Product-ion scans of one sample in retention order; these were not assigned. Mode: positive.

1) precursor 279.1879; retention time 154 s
84.064 8
84.080 42
86.100 12
110.076 12
111.089 6
116.069 22
120.082 12
123.095 6
129.101 100
138.132 10
139.084 6
152.144 17
162.105 6
164.102 7
167.153 7
171.081 6
177.134 6
181.134 7
185.126 14
187.080 6
194.132 9
201.045 6
205.129 6
212.136 6
226.154 6
230.150 11
256.168 7
258.218 6

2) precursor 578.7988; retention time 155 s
116.071 2
199.107 4
217.118 100
218.121 8
229.114 2
235.124 3
243.141 2
245.131 2
246.133 2
266.123 3
312.193 2
314.171 15
315.178 2
330.202 4
331.163 3
332.161 2
337.149 3
344.181 2
354.181 3
428.224 2
457.243 1
469.208 3
473.243 2
525.245 1
575.281 2
576.279 3
577.284 2
578.792 11

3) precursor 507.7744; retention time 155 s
110.071 15
126.051 3
195.112 11
199.108 7
209.088 3
215.139 4
217.117 67
218.122 12
226.116 6
244.165 6
248.115 3
266.123 28
267.125 3
296.160 12
314.170 100
315.173 22
345.167 8
346.154 4
351.185 4
363.176 11
446.214 6
448.255 3
473.211 7
474.210 17
475.214 9
476.258 16
491.232 8
492.238 5

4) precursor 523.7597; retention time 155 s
101.072 4
133.062 6
134.076 3
173.125 4
183.151 5
184.157 5
199.104 9
201.071 4
211.143 8
213.123 5
214.127 4
217.065 3
217.118 96
218.116 6
219.124 5
227.115 3
243.111 4
244.092 12
244.128 11
245.075 5
245.112 8
283.139 4
314.171 100
315.174 12
316.176 6
341.220 5
396.254 3
463.223 4

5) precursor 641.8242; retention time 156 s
166.060 6
170.112 3
195.116 5
211.142 5
213.121 10
217.091 5
217.119 14
218.118 5
226.118 3
234.104 4
237.118 3
244.128 13
253.135 4
258.144 3
269.103 12
270.118 7
294.112 3
314.170 100
315.179 20
363.179 8
397.166 9
411.190 3
458.239 4
524.307 11
573.318 5
631.268 5
638.284 4
641.817 14

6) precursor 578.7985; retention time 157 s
110.071 2
129.103 3
155.118 3
197.125 2
199.105 3
217.118 100
218.125 8
226.118 4
231.098 2
243.140 2
244.129 4
245.129 4
245.169 2
266.122 3
314.170 18
315.170 5
330.206 3
331.155 2
337.154 2
354.174 2
363.190 2
428.212 2
469.209 4
570.307 2
575.283 2
576.265 3
576.291 3
578.791 12

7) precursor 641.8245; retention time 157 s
118.050 3
147.076 4
148.082 3
166.062 2
183.148 5
195.110 2
204.095 3
211.133 2
217.115 13
266.139 2
269.107 9
284.122 2
289.989 3
314.170 100
315.173 16
316.170 3
339.203 2
363.185 3
397.168 12
398.156 3
426.347 2
524.320 3
529.107 2
573.313 4
607.289 2
622.168 2
636.958 2
641.816 9

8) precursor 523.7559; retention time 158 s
101.075 3
102.052 3
116.069 3
129.069 2
129.104 5
130.070 2
133.061 13
198.091 3
199.110 5
201.124 4
212.135 2
213.122 5
216.096 3
217.118 100
218.122 7
227.113 2
229.117 4
231.093 3
244.092 11
244.131 13
245.111 10
260.194 2
314.170 28
315.176 10
344.181 4
456.210 2
474.218 4
490.292 3

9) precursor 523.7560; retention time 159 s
86.097 3
129.102 6
133.061 8
182.047 2
198.125 2
199.110 7
201.122 14
215.138 2
217.118 100
218.122 9
229.117 8
231.101 2
244.094 9
244.130 6
245.111 20
259.091 2
314.172 10
315.172 2
330.196 3
341.223 2
358.164 4
443.216 7
470.193 2
472.281 2
474.217 3
487.217 4
490.276 3
523.751 2

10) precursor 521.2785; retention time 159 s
84.082 3
102.054 2
129.102 10
133.061 11
171.112 4
199.108 14
201.123 31
202.124 2
213.086 2
215.138 3
217.118 100
218.122 8
229.118 25
230.118 5
231.098 4
242.189 3
243.134 3
244.092 9
244.128 7
245.113 36
246.114 4
259.092 7
314.175 4
327.201 5
358.159 4
443.216 10
444.213 3
521.274 3

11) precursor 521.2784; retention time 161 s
129.104 12
130.055 3
133.060 10
147.077 4
171.075 3
182.043 4
199.108 11
201.124 21
202.124 5
213.122 4
217.118 100
218.120 10
228.104 3
229.118 24
242.189 4
244.091 6
244.130 5
245.113 48
246.117 5
259.096 6
314.169 8
327.204 3
355.166 3
358.162 5
359.111 4
372.178 6
443.215 7
487.221 6

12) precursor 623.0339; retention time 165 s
217.118 4
244.132 5
331.953 10
333.951 4
351.961 6
353.953 5
393.971 22
413.978 11
415.970 13
455.985 16
457.988 6
475.991 21
477.987 31
478.988 5
540.005 92
541.010 12
558.018 28
559.018 4
623.031 100

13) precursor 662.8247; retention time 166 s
116.069 8
156.081 6
187.072 7
199.071 8
203.103 100
204.103 10
213.124 7
215.141 15
217.078 10
217.114 10
229.116 6
230.119 11
231.095 31
244.129 16
268.166 13
279.089 15
300.155 38
314.172 36
316.186 6
356.104 9
366.160 6
385.242 38
435.226 15
475.172 7
504.265 6
609.325 7
634.339 6
662.831 22

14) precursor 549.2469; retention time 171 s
147.077 6
183.149 4
197.128 2
209.092 2
211.145 14
213.085 2
215.139 6
227.102 2
229.155 27
230.157 3
241.081 4
244.092 3
244.129 100
258.108 3
261.125 2
310.212 6
340.133 3
341.141 2
343.199 5
355.122 3
369.138 4
440.248 3
463.256 4
475.256 2
483.184 2
484.161 2
493.265 3
501.190 2

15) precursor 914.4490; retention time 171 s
129.104 2
201.126 3
217.118 3
231.093 2
332.136 2
344.174 6
355.161 5
373.167 2
427.251 3
438.203 3
456.216 5
553.330 3
567.239 3
575.289 2
579.278 2
585.253 5
670.340 10
671.329 4
672.354 2
680.327 3
681.324 4
698.337 51
699.333 9
700.333 3
701.340 2
760.311 2
795.403 2
914.443 100

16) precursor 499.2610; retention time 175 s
86.095 5
110.071 6
126.053 4
155.094 4
191.080 4
195.113 6
199.107 13
217.118 77
218.120 10
230.116 3
266.125 10
296.159 13
297.161 3
314.170 100
315.172 16
316.179 3
318.160 3
328.683 4
346.150 16
347.158 3
363.178 22
364.173 5
446.215 18
456.198 3
474.210 72
475.213 16
476.212 4
476.263 4

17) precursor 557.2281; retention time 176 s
86.095 5
120.082 3
128.071 3
136.079 12
147.077 6
166.084 3
173.130 38
197.126 4
201.123 14
211.144 5
213.125 4
217.080 4
217.117 6
219.081 5
229.099 4
229.119 8
230.117 6
231.098 4
244.135 11
245.113 100
246.117 9
247.077 8
247.126 4
253.133 4
283.142 8
316.150 5
413.249 4
553.262 4

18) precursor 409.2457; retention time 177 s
83.062 19
96.066 3
103.052 3
112.113 6
113.073 4
114.052 3
129.101 3
139.122 100
140.128 6
148.081 3
153.102 25
154.102 4
167.119 10
169.134 11
180.078 4
181.098 7
188.120 3
195.114 20
197.128 7
211.085 3
215.140 23
216.121 5
216.138 4
227.110 3
244.163 3
261.127 4
277.107 3
298.179 6

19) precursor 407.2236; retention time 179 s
86.095 12
115.089 8
139.121 9
147.076 10
159.077 42
167.117 8
183.148 96
184.155 9
187.070 43
195.112 13
197.129 9
199.107 16
211.144 47
212.147 7
213.088 8
215.138 25
216.120 12
217.119 100
218.121 12
244.129 34
262.137 11
284.122 10
286.139 13
294.182 23
311.196 18
312.192 24
359.193 11
383.188 11

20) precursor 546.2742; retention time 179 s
102.055 10
143.119 6
155.083 5
171.075 5
171.111 6
183.150 15
197.092 11
211.144 21
215.139 30
219.136 6
230.114 6
233.128 61
234.132 5
245.115 9
247.075 9
261.123 100
262.126 15
268.167 15
272.161 7
279.134 13
300.192 45
301.194 5
326.134 12
344.128 10
376.186 73
377.188 22
427.255 6
431.229 7

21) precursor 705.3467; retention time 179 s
110.074 9
169.134 12
197.130 32
198.135 9
216.098 11
217.115 11
226.114 10
227.102 26
228.102 9
230.113 17
237.125 17
244.128 16
244.170 9
245.113 12
261.124 12
265.117 13
279.116 11
314.176 9
323.172 11
326.170 55
331.160 18
332.149 9
428.215 100
429.218 18
433.251 9
441.236 49
442.243 12
590.295 11

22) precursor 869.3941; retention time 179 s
217.121 14
230.111 17
278.121 18
296.127 42
324.156 90
325.161 16
329.181 11
347.194 18
393.172 12
394.179 11
409.240 18
428.216 10
437.241 27
438.245 13
522.221 100
523.228 32
551.284 14
552.279 17
585.317 11
607.302 17
635.302 36
636.299 30
653.335 11
670.343 38
671.332 34
672.337 10
850.403 14
851.388 11

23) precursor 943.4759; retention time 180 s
211.143 3
214.119 3
230.114 17
284.121 20
285.135 4
397.206 23
398.214 4
480.211 5
496.277 16
497.229 10
528.301 4
593.306 5
610.316 17
625.322 10
626.311 4
692.359 3
709.386 11
710.385 8
712.381 4
730.358 100
731.362 30
732.366 9
829.422 3
838.422 11
839.439 7
840.432 4
925.440 3
943.472 84

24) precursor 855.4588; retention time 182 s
186.123 11
214.121 5
230.114 14
244.129 5
247.130 4
284.124 37
285.124 7
311.174 6
314.172 5
369.213 11
397.209 59
398.211 9
399.218 5
468.279 4
472.245 7
496.275 27
497.248 9
497.276 14
498.236 4
610.324 22
611.321 9
625.317 7
642.344 13
643.330 100
644.007 6
644.332 39
645.343 5
709.381 10

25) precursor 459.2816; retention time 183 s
84.045 22
86.098 13
89.060 73
110.070 11
127.085 10
130.053 13
133.085 100
139.121 14
155.080 12
158.121 16
169.096 12
169.135 44
177.112 44
181.097 18
183.150 13
185.135 13
195.109 15
197.090 11
197.128 37
199.127 11
209.092 14
215.139 79
216.146 12
225.124 12
226.122 11
227.096 17
243.152 13
244.129 17

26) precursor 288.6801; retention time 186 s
83.060 3
93.046 9
110.071 100
111.076 6
116.071 24
123.055 3
126.092 2
127.086 3
128.107 3
131.054 3
132.010 6
142.050 3
166.057 2
170.066 6
174.076 2
178.133 45
179.135 7
181.106 7
183.150 4
199.092 3
200.108 3
204.076 3
206.130 8
223.154 43
224.156 9
251.150 10
252.159 3
257.114 2

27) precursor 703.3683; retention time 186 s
126.057 2
195.112 2
197.124 2
198.120 2
215.141 2
216.096 4
217.078 3
226.119 5
227.104 3
229.152 3
234.106 3
244.129 4
245.124 1
251.120 5
279.113 8
295.176 2
314.172 2
323.172 6
326.170 4
331.160 12
332.162 2
376.169 2
410.204 2
411.182 2
428.212 100
429.215 14
441.230 3
575.284 1

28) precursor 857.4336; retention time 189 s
186.124 6
213.161 4
214.120 4
229.155 7
230.114 19
244.132 6
256.131 4
284.124 47
285.127 4
369.211 17
383.193 6
397.209 46
398.212 16
399.221 4
496.274 19
497.278 8
498.216 5
528.304 7
582.326 4
610.316 13
611.310 10
642.343 6
643.330 100
644.333 37
645.339 11
709.382 9
710.392 6
857.429 14

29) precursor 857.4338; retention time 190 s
186.126 8
229.152 7
230.117 25
244.123 4
256.122 4
284.124 36
314.168 4
332.142 4
369.211 12
370.220 5
397.206 52
398.209 6
468.285 5
489.257 6
496.280 24
497.235 6
498.234 6
593.295 5
610.325 12
611.305 15
612.296 8
642.338 9
643.330 100
644.327 45
645.338 6
710.364 10
711.381 5
857.436 30

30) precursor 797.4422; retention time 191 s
120.067 17
155.084 19
169.132 29
197.128 53
226.159 21
229.154 15
230.113 35
243.131 16
244.126 17
254.147 26
280.167 27
302.172 85
308.158 22
326.170 29
345.139 38
359.192 47
367.232 34
394.246 16
421.241 34
422.248 17
439.264 24
472.279 43
478.264 43
479.263 16
496.278 27
497.280 30
568.310 15
797.440 100

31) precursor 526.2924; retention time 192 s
110.067 20
112.076 10
120.057 11
120.080 18
136.075 13
146.030 13
148.066 12
183.153 20
211.108 12
211.144 21
212.113 12
213.089 22
215.135 10
217.057 12
217.149 10
218.122 15
229.151 17
234.124 10
235.096 13
240.130 10
244.121 13
244.139 12
244.165 11
299.175 15
314.168 10
372.205 14
413.236 18
526.291 100

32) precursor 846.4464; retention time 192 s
203.104 4
212.100 5
217.110 5
229.151 6
230.113 100
231.115 10
321.140 5
329.184 8
330.184 5
351.157 8
369.168 6
387.176 8
446.224 6
464.235 12
482.248 9
500.254 9
501.259 5
527.282 7
533.293 25
534.298 9
535.316 5
545.294 8
563.308 39
564.309 14
581.320 9
599.326 20
600.325 6
828.454 8

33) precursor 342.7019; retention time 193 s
86.096 18
102.054 8
110.072 1
115.088 1
130.051 2
133.061 10
169.133 1
170.118 1
183.149 6
185.165 5
197.129 7
211.145 5
212.104 1
213.086 32
213.161 1
214.090 4
215.139 96
216.143 12
225.122 2
229.153 5
230.113 18
231.115 3
243.133 100
244.137 13
245.139 1
311.195 1
314.207 1
340.186 2

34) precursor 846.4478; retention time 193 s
136.075 6
184.073 14
203.103 13
211.140 7
213.083 6
229.153 24
230.113 100
231.117 33
245.123 11
314.167 8
315.172 7
329.180 13
369.166 8
434.229 10
446.232 11
455.207 6
464.240 21
465.246 6
482.250 16
483.250 6
533.296 38
534.291 12
563.308 48
564.314 16
599.324 15
763.395 8
792.406 7
829.441 9

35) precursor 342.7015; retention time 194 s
84.044 2
86.097 15
87.056 2
102.056 6
103.055 3
115.087 2
116.031 4
133.059 8
170.117 4
183.150 7
185.163 14
197.129 6
211.145 2
213.088 23
214.092 3
215.092 2
215.139 100
216.139 7
225.124 2
229.153 5
230.112 23
231.110 2
243.133 96
244.139 9
245.112 2
314.206 4
328.218 2
340.184 4

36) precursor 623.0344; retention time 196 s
289.943 5
290.929 4
311.947 4
331.953 9
351.959 4
353.957 4
393.967 17
413.976 13
415.976 8
455.987 16
457.982 5
475.992 23
477.990 32
478.987 5
540.006 89
541.015 8
558.016 24
559.017 4
623.033 100

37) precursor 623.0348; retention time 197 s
125.991 4
212.104 4
229.153 10
289.940 5
309.953 4
331.954 11
351.962 6
353.957 5
393.971 19
413.977 12
415.973 14
416.959 4
455.987 21
457.983 9
475.992 20
477.989 31
478.984 5
540.005 89
541.008 13
558.017 34
623.033 100

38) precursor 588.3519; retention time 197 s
89.060 21
116.071 20
129.103 20
133.084 12
136.075 10
150.065 17
155.084 12
181.101 10
183.148 93
187.146 13
211.144 94
212.144 11
213.066 10
217.081 10
229.153 30
230.117 12
235.154 55
236.163 10
244.166 15
263.152 100
264.155 11
266.155 14
279.140 10
326.207 22
327.211 10
342.197 9
558.021 16
588.355 9

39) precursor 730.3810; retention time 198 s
159.090 11
183.091 11
186.123 12
214.120 11
215.137 11
217.133 42
226.123 10
230.114 33
231.120 16
244.131 15
245.119 100
246.123 18
284.124 49
285.125 12
314.175 15
316.147 31
358.211 31
369.212 26
397.204 59
398.214 15
458.272 11
459.281 11
486.269 46
487.274 11
489.240 26
514.283 66
515.294 27
560.267 20

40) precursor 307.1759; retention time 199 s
84.080 4
86.095 5
98.095 5
100.020 33
101.021 7
104.998 5
118.069 5
120.076 7
127.122 5
130.063 5
138.981 5
139.086 6
143.121 6
146.027 100
146.061 9
148.025 9
154.061 5
155.118 9
164.097 5
166.123 5
178.029 8
211.146 6
231.112 4
247.112 5
252.106 6
259.107 5
263.191 5
299.059 4

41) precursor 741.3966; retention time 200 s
110.077 5
155.083 9
183.148 9
211.143 11
212.106 13
217.130 10
229.154 7
230.113 100
231.116 14
244.128 16
245.133 9
268.164 6
284.121 6
337.221 25
365.216 36
366.233 6
415.227 5
440.251 10
441.249 6
484.289 39
485.298 11
497.273 7
512.288 43
513.292 8
577.294 6
594.317 8
622.028 5
741.389 78

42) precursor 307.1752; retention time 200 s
86.096 2
100.021 14
102.057 3
105.003 5
110.072 4
127.121 4
146.026 100
147.028 14
148.021 6
152.087 3
155.116 6
156.121 4
160.044 2
164.047 2
165.086 2
178.035 2
183.110 2
185.110 2
196.031 2
197.101 2
201.123 2
213.124 2
215.125 2
260.140 3
286.074 2
305.108 3
305.160 2

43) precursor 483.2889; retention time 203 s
84.046 3
86.096 4
126.089 2
169.134 5
181.097 3
183.148 17
184.153 2
191.085 2
195.110 3
211.144 18
212.102 4
212.147 5
213.143 2
215.138 100
216.142 15
217.139 2
229.156 3
230.113 3
267.169 2
294.180 3
308.196 9
316.184 5
391.236 7
392.237 3
409.241 9
421.270 3
426.232 2
440.255 3

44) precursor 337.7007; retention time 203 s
89.059 42
98.061 29
116.072 41
133.088 55
167.084 29
177.108 93
181.094 31
184.107 72
195.084 31
201.122 60
202.127 39
205.122 33
206.107 33
212.099 48
221.109 42
221.136 29
225.062 34
229.155 39
233.070 50
241.077 31
246.138 31
251.081 100
277.087 38
278.095 33
291.168 29
309.153 33
310.154 31
321.115 29

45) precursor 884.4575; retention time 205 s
84.085 5
186.127 4
230.111 15
231.110 4
244.129 10
245.136 4
263.091 5
315.173 6
326.213 4
342.184 5
351.166 6
369.181 5
439.283 5
472.231 4
484.249 5
516.285 16
517.281 10
597.266 9
598.268 8
599.302 6
635.354 4
682.359 7
710.358 17
710.405 6
711.343 7
711.396 7
716.361 5
884.455 100

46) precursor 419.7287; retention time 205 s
120.081 4
133.060 13
138.126 4
155.082 44
183.148 56
184.150 4
211.146 5
212.100 4
213.087 34
214.088 5
215.136 3
217.133 34
218.136 5
224.144 6
230.113 100
231.116 9
240.171 14
245.130 26
252.134 25
253.134 11
285.198 3
302.150 3
337.222 52
338.228 12
349.184 4
365.217 22
366.220 6
399.206 17

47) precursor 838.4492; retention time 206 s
155.080 5
183.147 4
213.124 5
215.138 6
217.132 5
230.115 23
231.116 4
245.129 9
246.128 4
252.136 6
337.222 37
338.224 8
342.179 5
365.217 56
366.223 10
440.250 10
497.271 4
512.288 6
577.301 4
581.348 10
594.324 100
595.326 28
596.325 7
609.337 26
610.342 12
611.340 3
741.399 5
838.441 75

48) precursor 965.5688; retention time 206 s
211.145 5
217.120 3
229.154 9
230.111 10
244.130 5
316.185 4
326.206 5
341.178 4
389.146 4
397.182 4
409.232 3
421.275 4
427.240 4
437.162 4
439.289 8
442.220 3
514.294 5
523.296 3
650.395 15
723.427 5
734.444 4
751.437 20
752.435 15
755.425 4
822.505 3
838.418 3
852.489 7
965.566 100

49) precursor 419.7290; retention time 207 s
116.071 3
127.087 6
133.062 4
146.029 3
155.081 42
156.084 3
183.149 35
184.107 3
184.153 4
211.140 3
213.086 24
214.085 3
217.132 35
224.139 3
230.113 100
231.115 12
240.172 12
245.130 19
246.130 7
252.135 22
302.152 5
337.221 50
338.226 9
365.218 22
366.217 5
371.207 3
399.198 14
400.206 4

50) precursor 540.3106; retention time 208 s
86.096 2
141.104 3
155.118 6
169.133 3
183.113 6
183.148 2
195.111 2
200.139 71
201.143 7
211.145 2
215.139 100
216.141 13
228.134 16
229.144 2
230.115 3
308.197 11
309.197 2
316.187 8
325.189 2
326.204 2
391.234 4
409.244 8
426.271 2
440.249 3
519.293 3
523.285 2
537.301 10
538.305 2

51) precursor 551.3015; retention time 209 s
86.095 3
148.062 3
155.118 4
183.113 6
186.124 3
195.111 5
200.139 50
201.142 8
211.144 4
213.122 4
215.138 29
216.139 5
222.125 3
228.135 14
229.156 13
230.116 2
230.159 3
244.132 2
284.125 6
308.199 5
316.192 2
325.191 3
326.207 100
327.210 9
409.224 2
437.739 6
438.232 3
456.241 4

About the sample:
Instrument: maXis
Sample: treatment: Cholic acid; time: 24 h; setting: bioreactor
Title: Bile Acid Bioreactor Samples
Tags: Bile Acids
